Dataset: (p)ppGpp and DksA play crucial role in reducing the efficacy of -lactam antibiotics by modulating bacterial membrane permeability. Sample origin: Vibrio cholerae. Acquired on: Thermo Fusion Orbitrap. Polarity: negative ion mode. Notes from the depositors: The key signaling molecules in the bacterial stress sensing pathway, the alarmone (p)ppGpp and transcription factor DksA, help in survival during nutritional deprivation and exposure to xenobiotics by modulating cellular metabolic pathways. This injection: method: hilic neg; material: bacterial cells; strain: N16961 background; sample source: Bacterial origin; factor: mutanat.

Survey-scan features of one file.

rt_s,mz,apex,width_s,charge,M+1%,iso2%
267,163.040,2.7e4,18,-,-,-
267,185.994,2.1e4,9,-,-,-
267,540.518,1.4e4,25,-,-,-
267,275.901,7.6e3,7,-,-,-
267,122.033,7.4e3,200,-,-,-
267,618.445,7.0e3,11,-,-,-
267,198.075,6.4e3,30,-,-,-
267,80.917,5.6e3,12,-,-,-
267,221.067,4.9e3,9,-,-,-
269,262.049,2.2e4,32,-,-,-
269,308.099,2.1e4,9,-,-,-
269,203.965,1.6e4,7,-,-,-
269,336.095,1.1e4,28,-,-,-
269,206.017,9.2e3,34,-,-,-
269,614.273,8.9e3,11,-,-,-
269,181.050,8.3e3,12,-,-,-
269,627.281,8.0e3,7,-,-,-
269,72.009,6.0e3,106,-,-,-
269,106.023,5.8e3,23,-,-,-
269,169.087,5.6e3,11,-,-,-
271,173.082,1.6e4,19,-,-,-
271,362.898,8.1e3,30,-,-,-
272,280.104,5.3e4,51,1,12,-
272,147.045,3.9e4,37,1,12,-
272,266.088,3.7e4,43,-,-,-
272,579.812,2.0e4,32,-,-,-
272,248.033,1.9e4,34,-,-,-
272,284.082,1.4e4,35,-,-,-
272,577.815,1.1e4,30,-,-,-
272,302.007,1.1e4,39,-,-,-
272,188.046,9.5e3,30,-,-,-
272,212.090,8.6e3,39,-,-,-
272,285.083,7.2e3,25,-,-,-
272,385.162,5.0e3,11,-,-,-
274,441.976,1.1e4,28,-,-,-
274,415.973,1.1e4,28,-,-,-
274,563.838,9.5e3,28,-,-,-
274,673.747,7.8e3,32,-,-,-
274,687.724,6.3e3,23,-,-,-
274,763.654,4.8e3,27,-,-,-
276,345.080,5.7e4,11,-,-,-
276,112.896,5.5e4,7,-,-,-
276,319.058,5.2e4,7,-,-,-
276,135.031,5.1e4,7,-,-,-
276,217.119,4.6e4,16,-,-,-
276,155.010,3.8e4,7,-,-,-
276,339.200,3.6e4,7,-,-,-
276,216.051,3.6e4,46,-,-,-
276,134.865,3.4e4,9,-,-,-
276,265.148,3.4e4,7,-,-,-
276,412.091,3.2e4,9,-,-,-
276,374.245,3.1e4,7,-,-,-
276,110.900,3.0e4,57,-,-,-
276,434.266,3.0e4,7,-,-,-
276,112.897,2.6e4,7,-,-,-
276,719.487,2.5e4,7,-,-,-
276,222.968,2.3e4,7,-,-,-
276,414.088,2.1e4,9,-,-,-
276,244.130,2.1e4,9,-,-,-
276,257.057,1.9e4,14,-,-,-
276,135.030,1.8e4,23,-,-,-
276,134.866,1.6e4,16,-,-,-
276,288.157,1.5e4,11,-,-,-
276,136.863,1.4e4,7,-,-,-
276,96.922,1.4e4,7,-,-,-
276,207.051,1.3e4,7,-,-,-
276,165.022,1.3e4,35,-,-,-
276,133.015,1.2e4,16,-,-,-
276,213.017,1.1e4,41,-,-,-
276,178.037,1.0e4,27,-,-,-
276,673.174,9.5e3,7,-,-,-
276,539.151,6.1e3,25,-,-,-
276,619.784,5.5e3,16,-,-,-
278,477.173,4.8e4,19,-,-,-
278,541.856,2.9e4,32,-,-,-
278,689.721,1.8e4,32,-,-,-
278,395.988,1.6e4,28,-,-,-
278,543.854,1.6e4,32,-,-,-
278,824.949,1.2e4,25,-,-,-
278,693.716,7.8e3,27,-,-,-
278,100.040,7.5e3,35,-,-,-
278,822.951,7.5e3,28,-,-,-
278,675.745,7.3e3,28,-,-,-
278,752.019,7.0e3,23,-,-,-
278,601.812,6.5e3,28,-,-,-
278,523.885,6.5e3,28,-,-,-
278,839.584,6.4e3,18,-,-,-
278,378.017,6.1e3,25,-,-,-
278,837.587,6.1e3,18,-,-,-
278,823.610,5.9e3,19,-,-,-
278,655.742,5.7e3,9,-,-,-
278,486.024,5.7e3,27,-,-,-
278,747.680,5.1e3,11,-,-,-
278,565.835,5.0e3,18,-,-,-
279,505.879,3.8e4,30,-,-,-
279,615.789,1.9e4,19,-,-,-
279,539.859,1.9e4,28,-,-,-
279,691.719,1.5e4,30,-,-,-
279,487.908,1.4e4,23,-,-,-
279,451.950,1.4e4,32,-,-,-
279,753.013,1.3e4,25,-,-,-
279,357.001,1.2e4,12,-,-,-
279,525.882,1.1e4,28,-,-,-
279,300.009,1.1e4,41,-,-,-
279,581.809,1.0e4,32,-,-,-
279,376.020,1.0e4,30,-,-,-
279,503.175,8.8e3,25,-,-,-
279,613.792,8.2e3,32,-,-,-
279,221.086,7.3e3,41,-,-,-
279,750.021,6.8e3,21,-,-,-
279,882.907,6.4e3,16,-,-,-
279,527.879,6.2e3,27,-,-,-
279,896.884,6.0e3,23,-,-,-
279,343.000,5.6e3,21,-,-,-
279,637.771,5.0e3,27,-,-,-
281,358.014,5.8e4,28,-,-,-
281,503.882,3.6e4,32,-,-,-
281,429.950,3.6e4,32,-,-,-
281,228.064,3.1e4,37,-,-,-
281,204.020,3.1e4,12,-,-,-
281,340.043,2.7e4,28,-,-,-
281,413.976,1.6e4,28,-,-,-
281,449.953,1.3e4,28,-,-,-
281,715.039,1.2e4,25,-,-,-
281,451.135,1.0e4,18,-,-,-
281,900.879,9.7e3,23,-,-,-
281,678.086,8.1e3,21,-,-,-
281,735.042,7.9e3,19,-,-,-
281,599.815,7.6e3,28,-,-,-
281,364.895,7.3e3,35,-,-,-
281,131.084,6.9e3,43,-,-,-
281,351.178,6.9e3,25,-,-,-
281,287.125,6.3e3,12,-,-,-
281,628.172,5.1e3,21,-,-,-
281,749.678,4.9e3,28,-,-,-
283,507.877,1.8e4,30,-,-,-
283,160.061,1.7e4,16,-,-,-
283,217.037,1.4e4,27,-,-,-
283,413.179,9.2e3,12,-,-,-
283,310.151,7.7e3,19,-,-,-
283,786.974,7.5e3,23,-,-,-
283,419.013,7.2e3,19,-,-,-
283,765.651,6.2e3,28,-,-,-
283,884.904,6.1e3,14,-,-,-
283,974.811,5.8e3,25,-,-,-
283,492.946,5.7e3,16,-,-,-
283,772.997,5.3e3,7,-,-,-
283,972.813,4.9e3,18,-,-,-
285,143.035,3.4e4,30,-,-,-
285,113.024,3.3e4,32,-,-,-
285,431.947,2.8e4,28,-,-,-
285,242.052,1.9e4,34,-,-,-
285,350.072,1.5e4,28,-,-,-
285,225.062,9.1e3,32,-,-,-
285,282.145,8.1e3,14,-,-,-
286,161.045,3.7e4,34,-,-,-
286,71.014,2.6e4,34,-,-,-
286,462.148,1.5e4,23,-,-,-
286,489.906,1.3e4,30,-,-,-
286,344.183,7.9e3,12,-,-,-
286,659.112,7.2e3,21,-,-,-
286,178.037,6.6e3,9,-,-,-
286,488.021,6.2e3,25,-,-,-
286,561.841,6.1e3,27,-,-,-
286,117.035,5.6e3,14,-,-,-
286,453.947,5.3e3,23,-,-,-
286,239.077,5.3e3,28,-,-,-
286,572.057,5.2e3,9,-,-,-
288,400.111,5.0e4,12,1,19,-
288,338.109,4.6e4,12,-,-,-
288,675.086,4.5e4,25,1,25,75
288,603.133,3.0e4,25,1,16,-
288,190.952,2.6e4,16,-,-,-
288,438.067,2.6e4,9,-,-,-
288,364.088,2.2e4,23,-,-,-
288,273.002,1.9e4,7,-,-,-
288,277.861,1.9e4,12,-,-,-
288,357.020,1.9e4,30,-,-,-
288,228.908,1.7e4,12,-,-,-
288,279.858,1.7e4,16,-,-,-
288,174.978,1.5e4,12,-,-,-
288,547.976,1.4e4,14,-,-,-
288,297.083,1.1e4,9,-,-,-
288,238.937,1.1e4,9,-,-,-
288,476.041,1.1e4,12,-,-,-
288,512.000,1.1e4,14,-,-,-
288,192.949,1.0e4,18,-,-,-
288,342.040,1.0e4,28,-,-,-
288,282.028,9.8e3,19,-,-,-
288,611.182,9.3e3,21,-,-,-
288,478.039,9.0e3,25,-,-,-
288,733.044,6.3e3,25,-,-,-
288,476.023,6.0e3,9,-,-,-
288,304.838,6.0e3,23,-,-,-
288,585.932,6.0e3,9,-,-,-
288,176.975,5.4e3,11,-,-,-
290,474.044,3.3e4,12,-,-,-
290,749.018,2.8e4,23,-,-,-
290,751.015,2.6e4,23,-,-,-
290,328.090,2.3e4,21,-,-,-
